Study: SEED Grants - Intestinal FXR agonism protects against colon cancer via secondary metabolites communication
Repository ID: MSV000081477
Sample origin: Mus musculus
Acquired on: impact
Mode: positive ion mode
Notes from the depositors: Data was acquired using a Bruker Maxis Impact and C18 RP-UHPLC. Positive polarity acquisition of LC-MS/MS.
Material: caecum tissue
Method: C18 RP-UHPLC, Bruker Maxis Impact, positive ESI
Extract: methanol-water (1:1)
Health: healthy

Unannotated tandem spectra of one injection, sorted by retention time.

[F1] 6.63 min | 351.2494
Top (above 50% of base peak): 351.2511. Mid (5-20%): 137.1059; 143.0843; 149.0101; 153.0285; 187.0858; 189.1029; 195.0356; 216.0352; 226.1306; 253.0488; 255.3109; 264.1328; 331.1344; 332.1643; 333.1474; 334.1600; 334.1885; 337.2094; 349.2023. Low (below 5%): 101.0575; 116.9851; 134.9729; 159.1373; 161.1017; 163.1052; 165.1034; 170.9956; 175.1139; 205.0796; 207.0444; 212.9525; 255.0753; 288.2123; 299.1335; 342.1921.

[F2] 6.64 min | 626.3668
Top (above 50% of base peak): 292.2986; 623.0289. High (20-50%): 286.0711; 390.2749; 534.3181; 624.0371. Mid (5-20%): 98.9874; 149.1316; 207.0022; 225.0147; 293.3032; 310.3155; 317.2027; 535.3199; 539.9998; 541.0052; 542.0068; 559.0225; 622.0384; 626.3713. Low (below 5%): 134.0599; 142.0235; 166.0586; 184.0741; 197.1214; 230.0826; 250.9144; 264.1932; 268.0613; 287.0727; 331.9508; 337.1282; 347.1631; 355.2075; 481.3286; 498.2607.

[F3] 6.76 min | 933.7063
Top (above 50% of base peak): 355.2155; 635.4537. High (20-50%): 337.2044; 356.2204; 373.2226; 636.4574. Mid (5-20%): 338.2111; 339.1874. Low (below 5%): 441.3316; 637.4587.

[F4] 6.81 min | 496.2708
Top (above 50% of base peak): 211.1338. High (20-50%): 197.1190; 496.2704. Mid (5-20%): 196.1112; 210.1268; 212.1389. Low (below 5%): 198.1201.

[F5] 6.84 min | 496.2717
Top (above 50% of base peak): 211.1336. High (20-50%): 197.1182; 212.1376; 496.2716. Mid (5-20%): 196.1122; 210.1291.

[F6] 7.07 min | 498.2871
Top (above 50% of base peak): 197.1184; 211.1348; 498.2859. High (20-50%): 198.1217; 210.1277; 212.1374. Mid (5-20%): 196.1119; 483.2625.

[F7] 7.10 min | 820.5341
Top (above 50% of base peak): 520.2673. High (20-50%): 521.2709. Mid (5-20%): 211.1340; 519.2617; 522.2748. Low (below 5%): 498.2862.

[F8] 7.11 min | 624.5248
Top (above 50% of base peak): 323.2552. High (20-50%): 324.2588. Mid (5-20%): 622.0291.

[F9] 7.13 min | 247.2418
Top (above 50% of base peak): 197.1185. Mid (5-20%): 93.0709; 146.0605; 196.1113; 198.1223; 211.1358. Low (below 5%): 91.0539; 121.1009; 176.0719; 177.0778; 182.0943; 195.1021; 212.1402.

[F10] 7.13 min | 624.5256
Top (above 50% of base peak): 323.2555. High (20-50%): 324.2589; 622.0302.

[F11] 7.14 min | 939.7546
Top (above 50% of base peak): 639.4871. High (20-50%): 357.2314; 375.2424; 640.4903. Mid (5-20%): 339.2203; 358.2366; 376.2452; 641.4905.

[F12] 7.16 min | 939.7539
Top (above 50% of base peak): 520.2688; 639.4882. High (20-50%): 357.2338; 375.2401; 443.3148; 521.2723; 640.4939. Mid (5-20%): 173.1322; 339.2220; 358.2377; 376.2426; 480.3184; 519.2590; 522.2778; 637.4804; 641.4794. Low (below 5%): 184.0746; 204.1358; 211.0964; 211.1331; 337.1852; 345.2361; 357.2927; 409.2833; 444.3189; 479.3120; 479.3460; 485.3301; 497.2883; 498.2859; 499.2901; 518.3495; 642.4951; 767.4507; 910.4594; 937.5646.

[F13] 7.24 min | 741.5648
Top (above 50% of base peak): 321.2397. High (20-50%): 182.0816; 322.2435; 441.2983. Mid (5-20%): 136.0777; 165.0537; 299.2613; 442.3018; 443.1463; 443.3100; 444.3156. Low (below 5%): 183.0860; 323.2493.

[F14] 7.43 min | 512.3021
Top (above 50% of base peak): 211.1342. High (20-50%): 197.1183; 512.3028. Mid (5-20%): 210.1278; 212.1380. Low (below 5%): 196.1099; 198.1225; 239.1633.

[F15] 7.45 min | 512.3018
Top (above 50% of base peak): 211.1339. High (20-50%): 197.1190; 512.3008. Mid (5-20%): 196.1123; 210.1270; 212.1358. Low (below 5%): 198.1216; 239.1676.

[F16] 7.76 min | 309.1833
Top (above 50% of base peak): 197.1181; 211.1347; 265.1338. High (20-50%): 212.1381. Mid (5-20%): 196.1109; 198.1219; 210.1289; 250.1115; 264.1275; 266.1343; 277.1004. Low (below 5%): 194.0962; 195.1015; 238.1434; 249.1063; 267.1422; 296.1529.

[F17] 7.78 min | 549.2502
Top (above 50% of base peak): 549.2493. High (20-50%): 521.2527. Mid (5-20%): 421.2353; 433.2003; 461.2000; 475.2079; 493.2589; 522.2582; 531.2928. Low (below 5%): 111.1280; 133.0955; 262.1158; 300.2016; 309.0974; 369.3096; 419.1858; 420.2011; 434.2098; 447.2148; 448.2281; 449.2256; 450.2314; 476.2193; 493.9984; 494.2628; 498.2641; 503.2503; 513.2822; 514.2833; 515.2833; 516.2645; 523.2729; 524.2786; 531.3401; 532.3024; 533.3615.

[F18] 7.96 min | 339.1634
Top (above 50% of base peak): 140.9839; 170.9967; 174.9911; 189.0060; 191.0029. High (20-50%): 116.9845; 131.0023; 142.9800; 142.9966; 149.0101; 151.0043; 153.0208; 153.9903; 157.0149; 161.0127; 167.0033; 182.9963; 185.0093; 187.0005; 199.0046; 199.0282; 225.0407; 337.2058. Mid (5-20%): 148.9954; 155.0036; 159.0008; 169.0180; 171.0324; 172.9918; 175.0267; 176.9881; 183.0312; 201.0254; 203.0195; 207.0613; 319.1957.

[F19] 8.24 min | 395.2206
Top (above 50% of base peak): 174.9901; 189.0064. High (20-50%): 116.9843; 131.0005; 148.9627; 170.9949; 173.0111; 176.9860; 177.0055; 191.0018; 199.0255; 203.0222. Mid (5-20%): 142.9994; 145.0184; 149.0122; 150.9575; 156.9807; 157.0142; 158.9961; 161.0109; 162.9930; 163.0255; 167.0380; 171.0297; 172.9897; 181.0527; 185.0107; 187.0061; 187.0281; 190.0096; 195.0696; 209.0835; 213.0401; 347.1886; 367.1990; 369.1972.

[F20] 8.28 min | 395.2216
Top (above 50% of base peak): 174.9907; 189.0057. High (20-50%): 116.9747; 131.0004; 149.0113; 156.9810; 157.0164; 158.9948; 161.0091; 170.9953; 176.9862; 177.0059; 181.0531; 185.0105; 187.0269; 191.0215; 199.0289; 203.0205; 349.1884; 367.1975. Mid (5-20%): 118.9654; 139.0038; 140.9855; 148.9618; 151.0052; 153.0201; 162.9913; 173.0151; 177.9864; 191.0022; 195.0692; 201.0351; 209.0825; 213.0423; 231.0584; 311.1476.

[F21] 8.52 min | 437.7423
Top (above 50% of base peak): 211.1345; 235.0980. Mid (5-20%): 210.1264; 212.1355; 236.1008. Low (below 5%): 168.0891; 207.1042; 234.0943; 345.1685.

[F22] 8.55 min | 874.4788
Top (above 50% of base peak): 211.1342. Mid (5-20%): 210.1278; 212.1372.

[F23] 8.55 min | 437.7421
Top (above 50% of base peak): 211.1338; 235.0978. Mid (5-20%): 210.1265; 212.1391; 236.1015; 237.1124. Low (below 5%): 345.1738; 380.1602.

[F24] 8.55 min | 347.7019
Top (above 50% of base peak): 197.1186; 211.1341. High (20-50%): 196.1132. Mid (5-20%): 198.1219; 210.1283; 212.1357. Low (below 5%): 146.0605; 147.0649; 194.0928; 313.1693; 340.1871.

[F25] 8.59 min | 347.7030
Top (above 50% of base peak): 197.1190. High (20-50%): 198.1243; 211.1362. Mid (5-20%): 175.9896; 184.1140; 194.0915; 196.1120; 210.1356; 212.1092; 212.1444; 232.8994; 312.1608; 323.0405. Low (below 5%): 143.0525; 149.1072; 213.1336; 227.0208; 229.0945; 246.9024.

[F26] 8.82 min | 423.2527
Top (above 50% of base peak): 174.9909; 185.0102; 189.0053. High (20-50%): 131.0015; 148.9612; 157.0180; 158.9971; 161.0097; 167.0401; 173.0123; 176.9890; 177.0032; 178.9965; 187.0268; 191.0007; 195.0664; 199.0227; 217.0399; 341.1976; 395.2298. Mid (5-20%): 118.9647; 145.0170; 155.0154; 170.9920; 172.9909; 175.9966; 181.0537; 184.9857; 187.0023; 191.0223; 203.0218; 209.0783; 213.0391; 229.0722; 337.1604; 359.2026.

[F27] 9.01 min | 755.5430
Top (above 50% of base peak): 117.0916; 175.1320; 233.1766; 429.2759; 447.2902; 505.3354; 506.3527; 563.3882; 621.4273; 737.5019. High (20-50%): 149.1539; 157.1176; 183.1102; 190.9013; 193.0425; 194.0878; 213.1092; 215.1119; 234.1757; 239.9983; 297.0605; 331.2036; 365.9025; 371.2365; 387.2288; 389.2529; 416.7022; 448.2966; 452.0179; 463.3760; 503.3201; 546.9053; 589.3793; 619.4006; 665.5743; 680.4662.

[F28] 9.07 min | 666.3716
Top (above 50% of base peak): 621.3106. High (20-50%): 509.1852; 622.3163. Mid (5-20%): 215.1495; 223.0499; 224.0555; 241.0575; 271.2001; 279.1086; 281.1244; 284.8096; 335.1687; 415.1382; 433.1528; 434.1660; 453.1194; 454.1330; 510.1880; 565.2474; 566.2566; 622.0304; 623.3168. Low (below 5%): 105.0741; 133.9767; 192.0736; 213.1653; 280.1143; 283.1025; 298.1324; 336.1848; 368.7239; 377.0839; 397.0677; 607.4613; 618.1840; 645.3052.

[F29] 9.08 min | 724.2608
Top (above 50% of base peak): 683.2332. High (20-50%): 684.2400; 685.2327. Mid (5-20%): 667.2011; 686.2368. Low (below 5%): 101.0700; 701.2430.

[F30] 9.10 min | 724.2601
Top (above 50% of base peak): 683.2365. High (20-50%): 684.2429; 685.2320. Mid (5-20%): 163.1459; 195.1252; 584.9969; 627.1805; 667.2075; 686.2328. Low (below 5%): 173.1555; 184.0681; 215.1609; 219.0283; 302.9050; 362.0438; 369.0633; 403.7827; 415.1060; 452.0763; 457.2074; 500.7621; 504.2972; 582.0275; 586.9932; 680.0165; 681.2142; 684.9612; 687.2341.
